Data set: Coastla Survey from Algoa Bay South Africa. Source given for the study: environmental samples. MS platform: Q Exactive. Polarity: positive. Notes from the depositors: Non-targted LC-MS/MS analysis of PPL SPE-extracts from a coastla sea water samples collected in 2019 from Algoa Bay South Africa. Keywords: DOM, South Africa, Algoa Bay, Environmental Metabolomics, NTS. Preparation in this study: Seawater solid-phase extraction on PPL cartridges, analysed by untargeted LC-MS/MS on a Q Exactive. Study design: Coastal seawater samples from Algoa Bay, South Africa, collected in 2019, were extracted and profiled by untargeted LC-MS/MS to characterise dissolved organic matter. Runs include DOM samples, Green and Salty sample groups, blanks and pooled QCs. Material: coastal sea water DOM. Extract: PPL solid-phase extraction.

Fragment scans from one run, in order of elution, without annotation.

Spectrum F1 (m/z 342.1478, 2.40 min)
peak_list = [
    (84.081,45),
    (98.097,25),
    (112.112,547),
    (214.017,105),
    (342.146,999)
]

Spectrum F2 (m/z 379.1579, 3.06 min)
peak_list = [
    (303.141,165),
    (361.147,999)
]

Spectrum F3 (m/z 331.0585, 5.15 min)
peak_list = [
    (131.086,18),
    (143.086,12),
    (157.102,12),
    (159.081,15),
    (161.096,14),
    (197.133,13),
    (225.127,18),
    (239.144,12),
    (243.137,15),
    (269.126,27),
    (285.149,17),
    (313.112,25),
    (313.147,25),
    (331.059,999)
]

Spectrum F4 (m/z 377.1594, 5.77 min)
peak_list = [
    (93.070,125),
    (135.081,141),
    (157.101,117),
    (201.091,119),
    (225.128,127),
    (243.138,133),
    (267.138,127),
    (285.148,138),
    (313.144,229),
    (331.154,191),
    (341.138,132),
    (359.148,286),
    (359.187,139),
    (377.157,999)
]

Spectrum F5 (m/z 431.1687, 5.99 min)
peak_list = [
    (81.071,98),
    (109.065,77),
    (121.101,78),
    (135.081,104),
    (157.101,87),
    (159.117,76),
    (297.113,73),
    (325.180,82),
    (349.143,76),
    (385.165,94),
    (395.189,102),
    (413.156,176),
    (413.199,160),
    (431.165,999)
]

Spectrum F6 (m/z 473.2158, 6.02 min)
peak_list = [
    (89.060,497),
    (159.081,434),
    (215.107,434),
    (225.090,573),
    (229.084,451),
    (243.101,475),
    (269.119,569),
    (339.159,522),
    (357.169,999),
    (367.152,709),
    (401.211,503),
    (427.219,598),
    (437.193,556),
    (455.211,926)
]

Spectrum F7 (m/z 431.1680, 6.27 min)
peak_list = [
    (107.086,68),
    (137.096,59),
    (145.101,60),
    (157.101,60),
    (199.112,69),
    (307.133,71),
    (307.167,66),
    (325.143,71),
    (349.179,90),
    (367.191,85),
    (395.188,101),
    (413.152,61),
    (413.196,125),
    (431.162,999)
]

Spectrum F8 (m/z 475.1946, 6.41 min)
peak_list = [
    (95.050,204),
    (105.070,223),
    (121.101,244),
    (147.080,192),
    (147.117,213),
    (149.096,291),
    (151.076,243),
    (161.096,298),
    (187.112,198),
    (241.121,206),
    (370.193,193),
    (439.214,209),
    (457.183,406),
    (475.194,999)
]

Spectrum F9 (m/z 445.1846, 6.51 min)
peak_list = [
    (145.101,110),
    (173.096,86),
    (175.110,92),
    (177.092,85),
    (183.116,100),
    (279.139,90),
    (313.143,90),
    (321.147,100),
    (381.167,143),
    (401.193,124),
    (409.160,109),
    (427.171,193),
    (427.214,184),
    (445.181,999)
]

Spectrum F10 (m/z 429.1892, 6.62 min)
peak_list = [
    (119.086,711),
    (121.102,583),
    (147.081,619),
    (149.096,679),
    (157.101,780),
    (161.096,714),
    (213.129,555),
    (239.143,584),
    (347.162,714),
    (365.136,657),
    (365.175,804),
    (385.202,708),
    (411.179,999),
    (411.223,772)
]

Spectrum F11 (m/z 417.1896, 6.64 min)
peak_list = [
    (93.070,90),
    (107.086,84),
    (121.102,77),
    (135.080,87),
    (177.090,70),
    (201.128,74),
    (241.121,70),
    (335.163,80),
    (353.174,93),
    (371.184,94),
    (399.137,76),
    (399.180,179),
    (399.224,71),
    (417.193,999)
]

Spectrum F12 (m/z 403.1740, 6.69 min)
peak_list = [
    (95.086,72),
    (107.086,79),
    (135.081,69),
    (241.122,71),
    (293.154,70),
    (297.149,100),
    (325.145,72),
    (331.210,101),
    (339.160,86),
    (367.151,96),
    (367.191,69),
    (385.164,175),
    (385.204,109),
    (403.172,999)
]

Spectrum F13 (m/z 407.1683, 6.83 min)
peak_list = [
    (119.086,100),
    (121.101,76),
    (123.080,72),
    (131.086,75),
    (145.101,86),
    (165.091,73),
    (171.118,69),
    (213.128,67),
    (325.179,78),
    (343.153,93),
    (371.147,80),
    (389.158,165),
    (389.199,117),
    (407.162,999)
]

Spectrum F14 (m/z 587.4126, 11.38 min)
peak_list = [
    (83.086,32),
    (87.092,69),
    (125.096,57),
    (143.106,35),
    (153.127,63),
    (265.123,109),
    (276.904,37),
    (293.343,33),
    (299.248,32),
    (316.900,118),
    (530.818,36),
    (537.028,34),
    (587.413,999)
]

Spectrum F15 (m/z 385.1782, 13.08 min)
peak_list = [
    (90.977,999),
    (103.854,42),
    (141.929,51),
    (244.908,79),
    (299.996,52),
    (310.847,51)
]
